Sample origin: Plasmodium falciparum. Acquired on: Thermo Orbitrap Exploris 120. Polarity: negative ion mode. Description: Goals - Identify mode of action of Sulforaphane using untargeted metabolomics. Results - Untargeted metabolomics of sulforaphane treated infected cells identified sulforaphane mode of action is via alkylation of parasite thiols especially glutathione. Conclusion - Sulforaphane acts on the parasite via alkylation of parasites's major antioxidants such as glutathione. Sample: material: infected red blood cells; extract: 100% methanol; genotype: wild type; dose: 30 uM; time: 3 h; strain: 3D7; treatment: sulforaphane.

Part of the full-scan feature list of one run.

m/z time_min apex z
1038.341 11.04 9.2e4 -
349.120 11.04 8.6e4 -
679.248 11.04 7.6e4 -
496.183 11.04 7.4e4 -
250.093 11.05 1.4e5 -
136.863 11.05 1.1e5 -
310.114 11.05 9.3e4 -
548.191 11.07 7.5e5 1
427.125 11.07 4.8e5 1
134.895 11.07 4.3e5 -
731.257 11.07 2.4e5 1
496.194 11.07 1.3e5 -
314.136 11.07 9.2e4 -
545.189 11.07 7.5e4 -
301.117 11.07 6.8e4 -
652.211 11.07 6.6e4 -
313.128 11.08 2.9e5 -
298.114 11.08 2.8e5 -
242.080 11.08 1.7e5 -
728.255 11.08 1.5e5 -
911.320 11.08 7.4e4 -
193.816 11.10 6.6e5 -
225.065 11.10 2.2e5 -
365.125 11.10 1.8e5 -
152.012 11.10 9.5e4 -
679.262 11.10 7.9e4 -
122.985 11.11 3.0e5 -
95.962 11.11 1.9e5 -
185.093 11.11 7.5e4 -
796.292 11.11 7.5e4 -
584.168 11.13 5.3e5 1
401.101 11.13 5.2e5 1
136.863 11.13 2.5e5 -
767.234 11.13 2.2e5 -
764.231 11.13 1.3e5 -
203.799 11.13 1.3e5 -
79.276 11.14 2.6e5 -
366.109 11.14 2.1e5 -
581.165 11.14 1.4e5 -
715.237 11.14 1.2e5 -
296.013 11.14 8.8e4 -
294.051 11.14 8.5e4 -
649.203 11.14 7.4e4 -
891.252 11.14 7.1e4 -
878.310 11.14 6.8e4 -
367.105 11.16 7.0e5 -
135.895 11.16 4.8e5 -
130.062 11.16 3.9e5 -
430.160 11.16 3.9e5 -
532.171 11.16 2.0e5 -
620.145 11.16 1.6e5 -
153.869 11.16 1.1e5 -
437.078 11.16 9.5e4 -
134.865 11.17 6.1e5 -
136.863 11.17 3.2e5 -
171.832 11.17 3.1e5 -
487.328 11.17 2.6e5 -
587.231 11.17 2.6e5 -
274.141 11.17 1.7e5 -
215.024 11.17 1.3e5 -
229.083 11.17 1.2e5 -
398.099 11.17 1.1e5 -
306.050 11.17 1.0e5 -
914.288 11.17 9.9e4 -
622.142 11.17 9.9e4 -
487.336 11.17 9.8e4 -
439.075 11.17 8.6e4 -
138.860 11.17 6.9e4 -
589.228 11.17 6.8e4 -
110.985 11.19 4.2e5 -
731.221 11.19 4.0e5 1
613.226 11.19 1.3e5 -
177.845 11.19 8.3e4 -
199.072 11.19 7.2e4 -
167.837 11.20 5.9e5 -
326.109 11.20 4.0e5 -
71.014 11.20 2.2e5 -
229.055 11.20 1.4e5 -
679.224 11.20 9.5e4 -
512.178 11.20 7.7e4 -
548.155 11.22 5.7e5 1
200.056 11.22 3.7e5 -
487.328 11.22 2.9e5 -
321.130 11.22 2.8e5 -
695.244 11.22 1.6e5 -
195.056 11.22 1.5e5 -
368.109 11.22 1.1e5 -
202.072 11.22 1.1e5 -
291.049 11.22 1.1e5 -
878.275 11.22 1.0e5 -
399.095 11.22 7.1e4 -
166.023 11.22 7.0e4 -
386.130 11.24 2.2e5 -
370.235 11.24 1.3e5 -
760.279 11.24 1.0e5 -
659.231 11.25 5.0e5 1
382.102 11.25 2.8e5 -
215.025 11.25 2.5e5 -
598.381 11.25 2.2e5 1
365.089 11.25 1.6e5 -
